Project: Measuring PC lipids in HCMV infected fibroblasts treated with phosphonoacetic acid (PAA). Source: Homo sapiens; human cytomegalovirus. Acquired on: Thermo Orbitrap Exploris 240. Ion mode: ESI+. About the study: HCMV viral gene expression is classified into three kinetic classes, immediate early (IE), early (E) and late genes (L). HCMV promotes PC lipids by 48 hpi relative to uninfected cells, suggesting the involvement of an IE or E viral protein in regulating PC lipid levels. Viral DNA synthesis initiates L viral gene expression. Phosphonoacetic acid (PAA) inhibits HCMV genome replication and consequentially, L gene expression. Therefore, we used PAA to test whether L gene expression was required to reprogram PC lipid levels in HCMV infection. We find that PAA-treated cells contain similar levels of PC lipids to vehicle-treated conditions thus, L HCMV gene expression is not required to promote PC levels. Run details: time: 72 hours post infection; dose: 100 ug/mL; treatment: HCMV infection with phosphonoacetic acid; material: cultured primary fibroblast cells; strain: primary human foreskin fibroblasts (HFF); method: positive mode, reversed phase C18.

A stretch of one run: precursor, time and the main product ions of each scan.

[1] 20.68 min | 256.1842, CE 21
88.0758 1
125.1073 1
194.0094 4
256.1841 100

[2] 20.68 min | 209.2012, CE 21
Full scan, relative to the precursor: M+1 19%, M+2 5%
149.0233 4
167.0338 1
209.2011 100

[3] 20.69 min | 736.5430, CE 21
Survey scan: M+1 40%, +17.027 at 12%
145.9666 3
158.9647 3
495.2653 4
551.3284 9
607.3916 11
663.4530 9
736.5420 100

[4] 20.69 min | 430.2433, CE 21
60.0809 16
64.8956 8
64.9775 18
92.0276 9
158.9640 100
399.9186 8
430.2428 97

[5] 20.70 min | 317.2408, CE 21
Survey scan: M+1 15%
102.1276 100
151.1306 8
194.8751 8
229.7722 8
281.7199 8

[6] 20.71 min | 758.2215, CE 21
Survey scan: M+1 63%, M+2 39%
107.0934 3
123.9230 3
139.1861 3
149.0448 7
158.9639 3
221.0840 7
225.0433 5
238.8091 3
239.0950 5
281.0515 14
295.1024 3
299.0621 28
341.0181 8
355.0699 13
359.0285 12
415.0359 13
429.0885 11
503.1065 11
532.6426 4
596.7316 3
712.6807 3
758.2214 100

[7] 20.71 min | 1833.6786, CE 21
213.9218 77
372.7097 80
414.6541 72
458.4136 95
770.0591 81
836.6741 100
1074.7935 76
1186.8993 83

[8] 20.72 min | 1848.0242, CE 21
183.4108 79
193.3216 88
225.0476 80
318.9255 81
644.5456 85
714.5135 81
1804.0645 100

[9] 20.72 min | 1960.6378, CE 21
179.2840 86
212.6409 93
298.5869 99
301.3013 81
336.9781 85
444.9250 82
469.1017 80
511.5847 87
711.1214 87
1044.2954 89
1091.6171 86
1615.7981 100

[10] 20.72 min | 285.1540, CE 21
62.8932 9
116.9660 45
159.0132 66
201.0602 46
241.0916 28
243.1067 91
278.7596 8
285.1538 100

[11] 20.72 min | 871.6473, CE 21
102.1276 15
162.1876 12
209.2010 100
617.2797 14
634.0876 15

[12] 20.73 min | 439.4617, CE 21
50.0667 88
51.1629 79
52.4237 89
54.2765 89
56.8797 86
62.8777 83
87.4256 95
132.0709 91
157.6320 92
201.2755 84
364.1992 100

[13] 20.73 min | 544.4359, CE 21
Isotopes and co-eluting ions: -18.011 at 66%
79.0555 69
87.0475 60
140.9802 67
227.0840 100
251.8102 66
355.6804 66
408.0787 66
439.3471 65

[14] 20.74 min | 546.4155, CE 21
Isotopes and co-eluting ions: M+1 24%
81.0119 29
119.8550 32
156.1383 100
158.1407 31
189.0907 34
209.2619 35
432.1725 29
516.3213 34
543.5263 30

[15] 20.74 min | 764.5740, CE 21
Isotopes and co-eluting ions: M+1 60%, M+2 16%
102.1276 100
764.5737 38

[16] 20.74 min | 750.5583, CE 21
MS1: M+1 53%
88.1120 100
607.3914 1
663.4534 2
750.5582 54

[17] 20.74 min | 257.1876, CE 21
51.0146 1
170.0338 1
195.0128 2
196.0053 1
202.0657 1
257.1875 100

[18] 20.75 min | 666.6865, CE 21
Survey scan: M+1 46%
89.8968 17
102.1278 100
223.2150 16
304.3360 15
317.9746 19
566.5709 21

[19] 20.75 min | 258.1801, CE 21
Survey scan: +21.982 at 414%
71.9405 3
130.8231 3
134.9536 3
137.8300 3
196.0051 10
258.1788 100

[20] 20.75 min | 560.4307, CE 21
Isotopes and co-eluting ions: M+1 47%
61.2642 55
72.4484 59
74.6350 58
81.0064 59
84.4759 55
92.5975 52
97.3763 60
105.6120 59
165.5039 58
170.1538 100
239.9560 76
263.5007 53

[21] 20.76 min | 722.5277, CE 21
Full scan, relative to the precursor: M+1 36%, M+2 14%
102.1277 3
125.9010 2
135.9454 3
208.1987 3
256.8950 3
427.6755 3
495.2654 11
551.3279 27
607.3898 28
663.4507 32
722.5267 100

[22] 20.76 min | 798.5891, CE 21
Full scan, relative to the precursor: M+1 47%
86.0177 90
99.8753 72
207.7570 88
286.0857 100
359.8901 91
504.5488 82
710.5496 82

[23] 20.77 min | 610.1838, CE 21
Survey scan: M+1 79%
74.0966 18
184.2312 13
189.8267 15
281.1285 15
299.0617 24
355.0706 97
376.1070 16
431.7201 15
479.1483 14
498.0933 16
537.5340 22
610.1846 100

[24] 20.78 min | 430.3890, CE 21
60.0809 18
64.9774 11
98.9839 6
158.9640 100
198.9527 7
290.0807 7
303.9106 7
430.3872 9

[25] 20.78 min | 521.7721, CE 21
102.1277 25
255.2639 16
302.1903 16
306.6784 16
330.8454 100
475.3860 18
521.7717 69

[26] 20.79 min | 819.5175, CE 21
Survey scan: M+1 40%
222.9708 86
229.0023 97
274.0788 92
333.9464 100

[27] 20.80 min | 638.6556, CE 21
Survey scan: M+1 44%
102.1277 100
103.1313 14
223.9667 12
236.8795 12
538.5367 12

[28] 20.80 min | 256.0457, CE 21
125.1073 11
194.0093 68
256.0461 100

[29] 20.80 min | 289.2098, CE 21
55.0211 9
64.0127 8
88.1121 100
105.0377 8
229.2886 10

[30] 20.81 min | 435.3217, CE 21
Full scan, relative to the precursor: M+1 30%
82.1143 29
287.7185 27
377.4467 32
435.3248 100
